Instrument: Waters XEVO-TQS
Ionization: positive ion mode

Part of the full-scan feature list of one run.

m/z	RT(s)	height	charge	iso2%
142.139	256	9.5e6	-	-
110.503	256	9.1e6	-	-
142.203	256	8.7e6	-	-
55.681	258	1.7e7	-	-
56.321	258	1.4e7	-	-
84.373	258	1.4e7	-	-
138.553	258	1.3e7	-	-
74.126	258	1.3e7	-	-
143.100	258	1.2e7	-	-
74.190	258	1.2e7	-	-
116.202	258	1.1e7	-	-
116.330	258	1.1e7	-	-
117.995	258	1.1e7	-	-
74.254	258	1.1e7	-	-
170.957	258	1.1e7	-	-
177.489	258	1.0e7	-	-
114.281	258	1.0e7	-	-
117.867	258	1.0e7	-	-
70.091	258	1.0e7	-	-
102.049	258	9.8e6	-	-
87.895	258	9.7e6	-	-
59.203	258	9.6e6	-	-
155.267	258	9.5e6	-	-
219.305	258	9.5e6	-	-
144.316	258	9.4e6	-	-
171.341	258	9.4e6	-	-
127.153	258	9.3e6	-	-
114.217	258	9.3e6	-	-
140.346	258	9.0e6	-	-
120.621	258	8.8e6	-	-
113.897	258	8.3e6	-	-
55.809	260	1.8e7	-	-
83.092	260	1.4e7	-	-
59.459	260	1.4e7	-	-
73.934	260	1.3e7	-	-
147.326	260	1.3e7	-	-
131.444	260	1.2e7	-	-
99.359	260	1.1e7	-	-
129.395	260	1.1e7	-	-
137.080	260	1.0e7	-	-
155.588	260	1.0e7	-	-
141.114	260	9.9e6	-	-
191.962	260	9.6e6	-	-
162.120	260	9.0e6	-	-
134.967	260	8.9e6	-	-
279.690	260	8.1e6	-	-
115.242	262	1.0e7	-	-
121.005	262	1.0e7	-	-
197.021	262	9.5e6	-	-
129.651	262	9.3e6	-	-
117.803	262	8.8e6	-	-
98.591	266	8.0e6	-	-
219.177	266	7.5e6	-	-
218.921	268	9.2e6	-	-
142.844	274	9.5e6	-	-
159.878	274	9.4e6	-	-
98.655	274	8.9e6	-	-
146.046	274	8.5e6	-	-
138.553	276	1.5e7	-	-
118.124	276	1.4e7	-	-
73.998	276	1.3e7	-	-
84.373	276	1.2e7	-	-
130.612	276	1.2e7	-	-
120.877	276	1.2e7	-	-
85.269	276	1.2e7	-	-
158.405	276	1.2e7	-	-
128.498	276	1.1e7	-	-
72.204	276	1.1e7	-	-
145.533	276	1.1e7	-	-
100.256	276	1.1e7	-	-
130.420	276	1.1e7	-	-
129.715	276	1.0e7	-	-
160.070	276	9.9e6	-	-
118.252	276	9.4e6	-	-
117.611	276	9.4e6	-	-
101.921	276	9.3e6	-	-
160.006	276	9.2e6	-	-
219.113	276	8.8e6	-	-
138.745	276	8.6e6	-	-
114.857	276	8.4e6	-	-
117.547	278	2.0e7	-	-
138.489	278	1.9e7	-	-
96.413	278	1.7e7	-	-
56.193	278	1.7e7	-	-
98.334	278	1.6e7	-	-
113.448	278	1.3e7	-	-
119.404	278	1.2e7	-	-
72.140	278	1.1e7	-	-
160.262	278	1.1e7	-	-
117.931	278	1.1e7	-	-
116.458	278	1.1e7	-	-
116.330	278	1.1e7	-	-
127.218	278	1.1e7	-	-
115.178	278	1.0e7	-	-
58.819	278	9.8e6	-	-
116.010	278	9.7e6	-	-
114.153	278	9.7e6	-	-
72.076	278	9.6e6	-	-
143.996	278	9.2e6	-	-
171.405	278	9.1e6	-	-
